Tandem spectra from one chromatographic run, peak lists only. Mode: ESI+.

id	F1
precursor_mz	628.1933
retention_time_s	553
     peak_mz    intensity
     223.063          739
     225.042          368
     267.004          205
     285.012          646
     287.006          159
     299.062          570
     355.067          999
     356.064          431
     359.031          305
     371.103          163

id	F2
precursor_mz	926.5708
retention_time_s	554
     peak_mz    intensity
     188.091          279
     206.100          163
     220.038          252
     284.005          164
     304.079          141
     326.065          160
     623.500          999
     624.507          837
     625.514          565
     626.524          240

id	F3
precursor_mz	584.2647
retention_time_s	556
     peak_mz    intensity
     180.886           86
     185.110           60
     191.065           58
     227.118           70
     269.102          136
     286.126          220
     299.137          999
     300.138          351
     301.148           68
     581.437           63

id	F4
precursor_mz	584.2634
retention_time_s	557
     peak_mz    intensity
     225.100           27
     227.117           72
     269.104           44
     271.102           27
     271.143           28
     286.129          258
     287.133           60
     299.136          999
     300.141          184
     301.147           32

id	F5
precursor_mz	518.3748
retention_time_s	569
     peak_mz    intensity
     249.072           69
     305.131          373
     306.136           39
     361.193          999
     362.191          156
     363.193           64
     417.251          349
     418.257          139
     473.317           84
     474.322           79

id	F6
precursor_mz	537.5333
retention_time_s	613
     peak_mz    intensity
     281.293          121
     282.277          999
     283.281          206
     284.288           23
     299.301           92
     300.308           46
     310.314           25

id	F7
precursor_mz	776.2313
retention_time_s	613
     peak_mz    intensity
     167.055          165
     184.073          583
     223.063          477
     285.007          162
     299.062          566
     355.069          999
     356.067          344
     359.024          301
     371.098          395
     429.086          314

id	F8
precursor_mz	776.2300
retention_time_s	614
     peak_mz    intensity
     184.071          687
     223.063          329
     299.059          487
     300.073          201
     355.070          999
     356.070          328
     359.027          495
     371.102          360
     372.101          198
     429.085          325

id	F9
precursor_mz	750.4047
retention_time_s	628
     peak_mz    intensity
     184.078           48
     265.251           44
     338.068           42
     709.376          999
     710.266           48
     710.305           56
     710.380          658
     711.370          305
     712.373          169

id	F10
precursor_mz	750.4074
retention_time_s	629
     peak_mz    intensity
     353.041           42
     581.467           33
     709.386          999
     710.384          647
     711.284           57
     711.384          563
     712.278           32
     712.375          215

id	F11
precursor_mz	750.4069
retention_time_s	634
     peak_mz    intensity
     264.269           28
     709.255           24
     709.383          999
     710.382          500
     711.381          471
     712.384          171
     713.380           25

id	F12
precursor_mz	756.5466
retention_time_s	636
     peak_mz    intensity
     184.073          999
     185.080          105
     368.350           41
     695.340           44
     711.363          181
     712.377          500
     713.376          111
     714.393           70
     753.416           40

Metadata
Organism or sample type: Mus musculus
MS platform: maXis
Study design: Mouse liver extracts from antibiotic-treated mice that were gavaged with bile acids (glycocholic, taurocholic and amino acid-conjugated cholic acids). The study looks at bile acid conjugates in the liver.
Run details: treatment: antibiotics and bile acid gavage; material: liver
Data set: Antibiotic Mice Liver data
Keywords: Antibiotics, Gavage, Bile acids
